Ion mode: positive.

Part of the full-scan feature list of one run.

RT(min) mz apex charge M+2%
2.52 77.038 9.4e3 - -
2.52 280.093 9.4e3 - -
2.52 101.949 7.5e3 - -
2.53 407.220 9.6e4 1 6
2.53 523.230 1.7e4 3 -
2.53 429.202 1.7e4 - -
2.53 392.929 1.3e4 - -
2.53 765.368 1.9e4 2 -
2.53 392.677 1.6e4 2 -
2.53 295.127 1.2e4 - -
2.53 300.191 7.2e3 - -
2.54 268.154 2.4e4 1 -
2.54 255.942 1.3e4 - -
2.54 272.933 7.5e3 - -
2.56 143.997 5.9e4 - -
2.56 500.267 9.2e3 3 -
2.56 600.118 7.8e3 - -
2.56 344.227 7.5e4 - -
2.56 365.156 1.7e4 1 -
2.56 600.312 7.4e3 - -
2.56 389.211 6.9e3 - -
2.57 255.945 1.2e4 - -
2.58 532.651 8.9e3 3 -
2.58 610.800 6.9e3 - -
2.58 273.951 6.7e3 - -
2.58 358.196 1.3e4 - -
2.58 526.295 6.8e3 - -
2.59 246.170 5.3e4 - -
2.59 386.732 8.3e3 2 -
2.59 363.160 7.2e3 - -
2.60 578.809 2.0e4 - -
2.60 932.074 1.2e4 1 -
2.60 594.818 1.1e4 - -
2.60 715.798 9.4e3 - -
2.60 627.828 7.6e3 3 -
2.60 679.356 8.9e4 - -
2.60 621.323 8.6e4 - -
2.60 578.179 8.4e4 2 -
2.60 661.202 8.0e4 - -
2.60 791.911 7.4e4 3 -
2.60 709.648 7.0e4 1 -
2.60 710.509 6.8e4 - -
2.60 792.412 6.8e4 - -
2.60 578.553 6.6e4 - -
2.60 621.578 6.4e4 - -
2.60 660.495 6.3e4 1 -
2.60 924.678 6.0e4 1 -
2.60 770.400 5.6e4 1 -
2.60 679.499 5.5e4 - -
2.60 594.440 5.5e4 - -
2.60 594.310 5.5e4 - -
2.60 924.880 5.4e4 - -
2.60 993.707 5.0e4 - -
2.60 827.755 5.0e4 1 -
2.60 993.506 4.7e4 - -
2.60 924.478 4.7e4 - -
2.60 661.348 4.6e4 - -
2.60 594.190 3.7e4 2 -
2.60 834.415 3.6e4 2 -
2.60 950.295 3.6e4 - -
2.60 594.564 3.5e4 - -
2.60 993.306 3.5e4 1 -
2.60 777.060 3.2e4 - -
2.60 791.747 3.1e4 1 -
2.60 715.502 3.0e4 - -
2.60 715.360 3.0e4 - -
2.60 950.491 2.9e4 - -
2.60 834.244 2.7e4 3 -
2.60 834.748 2.7e4 - -
2.60 777.227 2.6e4 - -
2.60 670.918 2.5e4 - -
2.60 621.823 2.4e4 - -
2.60 950.086 2.3e4 1 -
2.60 621.076 2.2e4 1 -
2.60 994.104 2.1e4 - -
2.60 950.698 2.1e4 - -
2.60 776.892 2.1e4 3 -
2.60 715.219 2.0e4 - -
2.60 715.645 2.0e4 - -
2.60 925.284 2.0e4 - -
2.60 798.402 2.0e4 - -
2.60 777.398 1.9e4 - -
2.60 578.803 1.9e4 - -
2.60 932.265 1.8e4 - -
2.60 666.335 1.7e4 - -
2.60 666.201 1.7e4 - -
2.60 932.469 1.6e4 - -
2.60 798.234 1.6e4 3 -
2.60 782.417 1.5e4 3 -
2.60 594.063 1.4e4 - -
2.60 950.888 1.3e4 - -
2.60 932.063 1.2e4 1 -
2.60 694.932 1.2e4 - -
2.60 798.729 1.2e4 - -
2.60 993.108 1.2e4 - -
2.60 695.076 1.1e4 - -
2.60 666.483 1.1e4 - -
2.60 835.087 1.0e4 - -
2.60 694.793 1.0e4 - -
2.60 776.731 9.8e3 - -
2.60 958.080 9.7e3 - -
2.60 578.934 9.7e3 - -
2.60 949.890 9.7e3 - -
2.60 831.753 9.6e3 3 -
2.60 695.220 9.6e3 - -
2.60 840.739 9.3e3 - -
2.60 957.680 7.7e3 1 -
2.60 798.076 7.5e3 - -
2.60 670.641 7.2e3 - -
2.60 684.777 7.1e3 - -
2.60 932.873 7.1e3 - -
2.60 666.622 6.9e3 - -
2.60 783.555 6.8e3 - -
2.60 841.075 6.7e3 - -
2.60 777.724 6.6e3 - -
2.61 621.445 8.0e4 - -
2.61 621.199 5.7e4 2 -
2.61 678.784 3.7e4 1 -
2.61 925.076 3.3e4 - -
2.61 993.908 3.0e4 - -
2.61 679.638 2.7e4 - -
2.61 671.067 2.5e4 - -
2.61 782.575 1.9e4 - -
2.61 670.779 1.8e4 1 -
2.61 924.280 1.8e4 - -
2.61 671.208 1.5e4 - -
2.61 666.060 1.4e4 - -
2.61 642.483 1.3e4 - -
2.61 782.904 1.3e4 - -
2.61 684.492 1.3e4 - -
2.61 715.784 1.2e4 - -
2.61 798.742 1.2e4 - -
2.61 749.397 1.1e4 - -
2.61 957.879 1.1e4 - -
2.61 834.079 1.1e4 - -
2.61 587.180 1.1e4 - -
2.61 671.352 1.1e4 - -
2.61 621.952 1.1e4 - -
2.61 684.641 1.1e4 - -
2.61 642.338 1.0e4 - -
2.61 749.225 1.0e4 2 -
2.61 587.307 9.5e3 - -
2.61 774.395 9.3e3 2 -
2.61 619.202 7.9e3 - -
2.61 671.488 7.7e3 - -
2.61 676.351 7.4e3 - -
2.61 715.076 7.3e3 1 -
2.61 715.935 6.8e3 - -
2.61 958.285 6.7e3 - -
2.61 663.789 6.6e3 - -
2.61 448.192 2.8e4 3 -
2.61 642.628 1.3e4 - -
2.61 684.351 9.1e3 - -
2.61 452.732 7.9e3 - -
2.61 587.431 7.4e3 - -
2.61 562.298 6.9e3 - -
2.62 448.725 7.0e3 - -
2.62 642.764 6.7e3 - -
2.62 574.699 1.8e4 - -
2.62 272.933 6.7e3 - -
2.63 456.846 1.9e4 - -
2.63 457.047 1.3e4 - -
2.63 574.897 9.7e3 - -
2.63 677.495 2.3e4 - -
2.63 646.628 2.1e4 - -
2.63 677.642 2.1e4 - -
2.63 646.773 1.8e4 - -
2.63 677.356 1.8e4 - -
2.63 754.232 1.7e4 - -
2.63 566.051 1.5e4 - -
2.63 646.484 1.4e4 - -
2.63 593.064 1.4e4 - -
2.63 790.077 1.4e4 3 -
2.63 477.241 1.4e4 2 -
2.63 754.064 1.3e4 3 -
2.63 456.644 1.2e4 - -
2.63 592.813 1.2e4 2 -
2.63 646.917 1.1e4 - -
2.63 754.570 9.2e3 - -
2.63 570.553 7.7e3 2 -
2.64 733.845 2.3e4 2 -
2.64 502.216 1.5e4 - -
2.64 790.243 1.5e4 - -
2.64 677.781 1.4e4 - -
2.64 565.801 1.3e4 2 -
2.64 790.580 1.1e4 - -
2.64 566.178 1.0e4 - -
2.64 593.193 8.8e3 - -
2.64 752.822 7.7e3 - -
2.64 677.208 6.9e3 - -
2.64 683.362 1.0e4 - -
2.64 508.759 7.4e3 - -
2.65 683.216 1.6e4 - -
2.65 683.072 1.5e4 - -
2.65 796.746 1.3e4 3 -
2.65 682.929 1.1e4 - -
2.65 796.580 9.6e3 3 -
2.65 390.804 7.0e3 - -
2.65 597.818 6.9e3 - -
2.65 508.504 6.7e3 2 -
